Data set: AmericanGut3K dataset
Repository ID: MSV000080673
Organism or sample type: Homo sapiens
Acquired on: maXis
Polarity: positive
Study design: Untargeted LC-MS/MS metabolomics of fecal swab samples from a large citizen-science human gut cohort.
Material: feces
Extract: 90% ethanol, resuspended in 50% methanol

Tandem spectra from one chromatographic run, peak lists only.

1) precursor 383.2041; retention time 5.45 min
m/z (Th),Relative
383.2035,100.0
381.1835,10.9
163.1567,9.4
317.8780,8.9
381.3108,8.9
172.9564,8.7
217.1725,8.2
263.2065,8.2
81.0706,7.7
137.0643,7.7
125.0938,7.4
239.1513,7.4
360.9982,7.2
373.3354,6.9
321.2389,6.7
323.1808,6.5
185.1170,6.2
245.1434,6.2
287.1105,6.0
277.0094,5.5
276.1501,4.7
342.1405,4.7
359.9554,4.7
187.1091,4.5
322.2128,4.2
137.1276,4.0

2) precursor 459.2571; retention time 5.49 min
m/z (Th),Relative
459.2589,100.0
406.1735,17.2
431.1706,12.6
440.8447,11.7
389.2064,11.2
435.2109,9.8
377.7523,9.3
435.1538,9.3
165.0933,9.0
199.1301,8.5
207.1753,8.2
187.1462,7.9
444.2343,7.6
325.2741,7.4
389.1765,7.1
443.2372,7.1
171.1146,6.8
419.2166,6.8
456.7704,6.8
172.1363,6.6
155.1086,6.3
351.0731,6.3
385.2190,6.0
210.1412,5.7
228.0218,5.7
309.1346,5.7
439.1505,5.7
442.3646,5.7
457.2713,5.7
86.0957,5.5
203.1326,5.5
209.1286,5.2
414.1902,5.2
405.1428,4.9
440.1661,4.9
437.1306,4.6

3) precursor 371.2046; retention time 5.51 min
m/z (Th),Relative
371.2025,100.0
348.9893,10.1
252.9954,9.7
95.0851,9.5
369.2216,6.7
304.1657,6.5
229.0538,5.9
329.2040,5.9
346.2087,5.9
125.0925,5.5
243.2122,5.5
289.1496,5.3
261.8946,5.0
323.1023,5.0
200.0391,4.8
207.0531,4.8
227.1439,4.8
217.1604,4.6
253.1402,4.6
307.2818,4.6
295.0150,4.4
244.2069,4.2
335.1640,4.2
118.0826,4.0
278.0105,3.8
243.9419,3.6
363.1422,3.6
231.1127,3.4
358.2195,3.4

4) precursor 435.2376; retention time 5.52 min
m/z (Th),Relative
405.1611,100.0
423.1711,55.1
435.2355,27.9
387.1523,25.6
369.1421,15.9
258.9940,15.1
406.1634,13.4
388.1517,11.9
428.1746,11.7
295.0206,10.5
375.2014,10.3
407.1560,10.1
377.2060,9.4
278.0179,8.6
412.1940,8.2
133.0657,8.0
433.2116,8.0
293.0292,7.5
370.1438,7.1
171.0216,6.7
176.1551,6.7
375.2368,6.5
135.1134,6.3
279.0088,6.3
231.1747,6.1
249.9954,6.1
265.1740,6.1
321.2558,6.1
136.1220,5.9
159.0173,5.9
171.1419,5.9
105.0675,5.5
109.1028,5.5
271.2075,5.5
315.1438,5.5
376.2179,5.4

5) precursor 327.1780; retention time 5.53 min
m/z (Th),Relative
327.1761,100.0
131.0844,14.9
149.1315,13.7
309.1513,12.7
264.1033,11.5
107.0762,10.9
292.0975,10.9
277.0022,10.6
135.1202,10.2
235.1149,10.2
298.2751,9.9
123.0844,9.6
91.0543,9.3
186.0283,9.3
125.0545,8.7
231.1084,8.4
111.0806,7.8
160.1205,7.5
325.1564,7.5
325.2891,7.5
245.1305,7.1
273.1326,7.1
277.2264,7.1
173.1281,6.8
253.1920,6.8
299.8791,6.8
285.2906,6.2
152.9902,5.9
163.1044,5.9
267.9660,5.3
155.0155,5.0

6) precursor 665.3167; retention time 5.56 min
m/z (Th),Relative
665.3206,100.0
605.2927,19.8
335.1637,16.7
339.2954,15.7
285.2190,15.2
357.1451,15.0
607.3195,13.1
203.1795,11.2
425.2346,10.9
656.3536,10.5
367.2091,10.2
171.1216,10.0
379.2403,10.0
545.2553,10.0
585.3558,10.0
174.1370,9.0
213.1743,9.0
336.1734,8.8
163.1511,8.6
663.4385,8.6
144.0790,8.3
369.2008,8.3
502.9123,8.3
649.3002,8.3
587.2967,8.1
159.0799,7.9
169.0974,7.9
170.1068,7.9
313.2672,7.9
448.2883,7.9
139.0756,7.6
342.6930,7.6
113.0554,7.4
164.1193,7.4
310.2190,7.4
357.1049,7.4

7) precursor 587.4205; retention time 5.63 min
m/z (Th),Relative
199.1699,100.0
569.3892,21.3
587.4183,14.9
200.1730,11.7
89.0597,6.2
570.3926,5.4
133.0860,4.5

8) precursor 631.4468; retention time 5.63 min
m/z (Th),Relative
199.1701,100.0
200.1733,13.6
631.4450,12.0
613.4184,10.4
133.0855,7.2
89.0600,5.3
614.4189,3.4

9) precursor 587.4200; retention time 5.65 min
m/z (Th),Relative
199.1697,100.0
569.3889,16.0
200.1734,12.9
587.4207,10.9
133.0864,6.1
570.3924,5.3
89.0593,4.6

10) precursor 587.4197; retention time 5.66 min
m/z (Th),Relative
199.1695,100.0
569.3915,11.7
200.1733,11.3
587.4200,9.8
570.3929,6.5
89.0593,3.8
133.0856,3.0

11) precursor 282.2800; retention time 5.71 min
m/z (Th),Relative
282.2760,100.0
247.2442,16.0
252.2615,14.9
95.0917,11.7
123.0878,10.0
129.9792,8.6
197.0304,8.6
192.0907,8.3
251.0739,7.7
201.0747,7.5
111.0739,6.9
136.9324,6.6
265.1173,6.6
221.0968,6.3
133.0546,6.0
205.1568,6.0
153.1262,5.4
154.0933,5.4
187.1447,5.2
240.2721,4.9

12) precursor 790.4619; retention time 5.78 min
m/z (Th),Relative
693.4750,100.0
694.4781,37.0
695.4803,6.7
689.5198,5.4
696.4758,3.0

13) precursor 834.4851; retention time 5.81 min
m/z (Th),Relative
737.4993,100.0
738.5063,43.0
739.5201,9.2
733.5455,5.0
133.0861,3.9
740.5084,3.7
734.5486,3.7

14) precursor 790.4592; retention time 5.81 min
m/z (Th),Relative
693.4781,100.0
694.4793,39.6
695.4898,8.8
689.5219,5.3
690.5202,4.3
675.4720,3.1

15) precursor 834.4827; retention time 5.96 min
m/z (Th),Relative
737.5040,100.0
738.5038,42.1
739.5041,12.4
733.5505,7.5
89.0592,3.7
480.3080,3.3
221.1382,3.2
177.1143,3.0

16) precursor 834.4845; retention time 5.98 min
m/z (Th),Relative
737.5029,100.0
738.5056,49.3
739.5076,12.9
733.5517,7.8

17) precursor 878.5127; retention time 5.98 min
m/z (Th),Relative
781.5277,100.0
782.5333,53.7
783.5347,11.1
777.5791,9.3
778.5778,5.3
776.5656,3.2

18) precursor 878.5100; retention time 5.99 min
m/z (Th),Relative
781.5284,100.0
782.5318,40.5
783.5331,13.8
777.5741,6.5
778.5760,3.5
776.5759,3.2

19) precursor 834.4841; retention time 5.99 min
m/z (Th),Relative
737.5007,100.0
738.5096,42.8
739.5113,14.0
733.5507,6.3
734.5571,3.2

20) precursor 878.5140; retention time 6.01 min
m/z (Th),Relative
781.5278,100.0
782.5305,42.3
783.5380,10.1
777.5735,6.7
778.5908,3.6
763.5258,3.0

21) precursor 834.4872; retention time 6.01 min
m/z (Th),Relative
737.5029,100.0
738.5061,31.6
739.5093,12.0
734.5524,3.4

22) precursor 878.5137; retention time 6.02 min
m/z (Th),Relative
781.5300,100.0
782.5304,41.3
783.5388,10.6
777.5746,4.8
778.5818,4.1
861.5005,3.8
803.5770,3.2

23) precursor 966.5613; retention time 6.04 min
m/z (Th),Relative
869.5801,100.0
870.5851,45.2
871.5883,14.6
865.6288,14.3
866.6344,8.5
89.0595,5.1
864.6240,3.7
869.4243,3.3
949.5425,3.1
385.1780,3.0

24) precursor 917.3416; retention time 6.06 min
m/z (Th),Relative
577.1351,100.0
578.1415,31.1
193.0515,16.5
149.0237,15.4
385.0907,10.5
825.5500,10.1
820.6078,8.6
821.6084,6.1
579.1439,4.3
789.9868,4.0
565.9675,3.2

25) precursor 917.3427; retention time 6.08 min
m/z (Th),Relative
577.1343,100.0
578.1432,19.8
193.0506,13.8
825.5565,11.6
149.0239,11.5
820.6034,11.5
821.5981,6.0
677.9821,5.8
579.1490,5.5
533.0978,4.8
385.0854,4.0
913.4489,3.6
145.1038,3.3
194.0502,3.2
169.1982,3.0

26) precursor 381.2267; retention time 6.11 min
m/z (Th),Relative
381.2275,100.0
321.2021,22.6
379.2091,8.4
322.2023,6.1
179.1776,5.0
320.1818,5.0
359.2231,5.0
320.2366,4.5
86.1024,4.3
109.1021,4.3
359.1833,4.2
303.1544,4.0
135.0853,3.9
352.0270,3.9
261.1838,3.7
363.3149,3.7
365.3127,3.7
128.0616,3.6
171.0111,3.4
209.0942,3.4
228.1990,3.4
307.2609,3.4
302.2149,3.1
360.2242,3.0
248.9744,2.9
95.0831,2.8
119.0820,2.8
341.2043,2.8
356.0440,2.8
118.0325,2.7
185.0266,2.6
291.1796,2.6
331.2321,2.6
365.3624,2.5
107.0715,2.2
207.1756,2.2

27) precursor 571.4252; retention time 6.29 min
m/z (Th),Relative
227.2011,100.0
553.3948,15.6
228.2041,15.0
571.4241,11.2
554.3986,6.0
133.0856,4.9
89.0596,4.4

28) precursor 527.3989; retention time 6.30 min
m/z (Th),Relative
227.2010,100.0
228.2047,15.0
509.3691,13.4
510.3725,4.6
527.3976,4.3
133.0857,3.8

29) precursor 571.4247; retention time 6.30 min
m/z (Th),Relative
227.2009,100.0
553.3952,22.2
571.4249,14.8
228.2041,13.3
554.3976,6.7
133.0858,4.5
89.0596,4.4

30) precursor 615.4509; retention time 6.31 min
m/z (Th),Relative
227.2011,100.0
228.2049,13.2
615.4510,12.6
597.4222,11.3
89.0598,5.1
133.0862,5.0
598.4258,4.3

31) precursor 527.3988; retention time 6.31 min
m/z (Th),Relative
227.2010,100.0
228.2046,15.6
509.3690,13.3
510.3717,4.9
527.3971,4.8
89.0593,3.4
133.0862,3.1

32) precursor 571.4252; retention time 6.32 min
m/z (Th),Relative
227.2009,100.0
553.3940,14.7
228.2038,14.1
571.4252,9.6
554.3978,4.7
133.0855,4.4
89.0596,4.2

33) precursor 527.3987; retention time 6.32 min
m/z (Th),Relative
227.2009,100.0
228.2046,14.5
509.3684,13.7
527.3979,4.8
510.3733,4.7
89.0594,4.0
133.0859,3.5

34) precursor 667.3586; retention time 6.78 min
m/z (Th),Relative
667.3649,100.0
665.3870,33.6
607.3430,29.3
547.3259,14.6
487.3028,13.8
427.2822,7.6
608.3571,7.6
605.3596,6.8
548.3233,6.6
89.0615,6.1
133.0850,5.7
428.2947,5.2
325.2737,4.4
545.3302,3.4
606.3669,3.3
131.0842,3.1
177.1069,2.7
337.2265,2.6
307.2664,2.5
346.2810,2.5
551.3121,2.5
664.3797,2.4
121.0979,2.4
189.1666,2.4
664.1150,2.4
664.4141,2.4
283.1759,2.4
149.1340,2.3
203.1870,2.2
227.1754,2.1
227.1983,2.1
309.1931,1.8
339.7120,1.8
586.3531,1.8
663.4066,1.8
147.1241,1.8

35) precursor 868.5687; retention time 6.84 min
m/z (Th),Relative
868.5695,100.0
255.2314,12.9
256.2339,5.8
864.6140,5.7
257.2395,4.6
865.6265,3.4
133.0831,2.5
865.4979,2.1
866.9300,1.8
809.4399,1.6
89.0624,1.2
160.1175,1.1

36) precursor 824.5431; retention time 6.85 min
m/z (Th),Relative
824.5432,100.0
820.5880,5.8
255.2318,5.4
256.2349,5.0
595.3329,3.1
257.2401,2.5
821.5897,2.3
133.0860,1.5

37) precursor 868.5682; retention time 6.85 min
m/z (Th),Relative
868.5675,100.0
255.2327,8.1
256.2365,6.9
865.6157,4.0
133.0857,3.0
864.5991,2.8
864.6406,2.7
257.2422,2.1
639.3594,2.1
865.8484,1.4
866.4893,1.4
865.5383,1.3
866.5439,1.2
121.0656,1.1
115.0278,1.1
361.2896,1.1

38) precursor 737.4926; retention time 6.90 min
m/z (Th),Relative
735.4872,100.0
737.4954,10.2

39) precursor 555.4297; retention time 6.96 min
m/z (Th),Relative
255.2323,100.0
256.2359,16.8
537.4005,14.8
555.4282,5.7
538.4052,4.3
133.0857,3.5
89.0598,3.1

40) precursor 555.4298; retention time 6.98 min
m/z (Th),Relative
255.2321,100.0
256.2354,18.9
537.4003,16.9
555.4301,5.4
538.4018,4.1
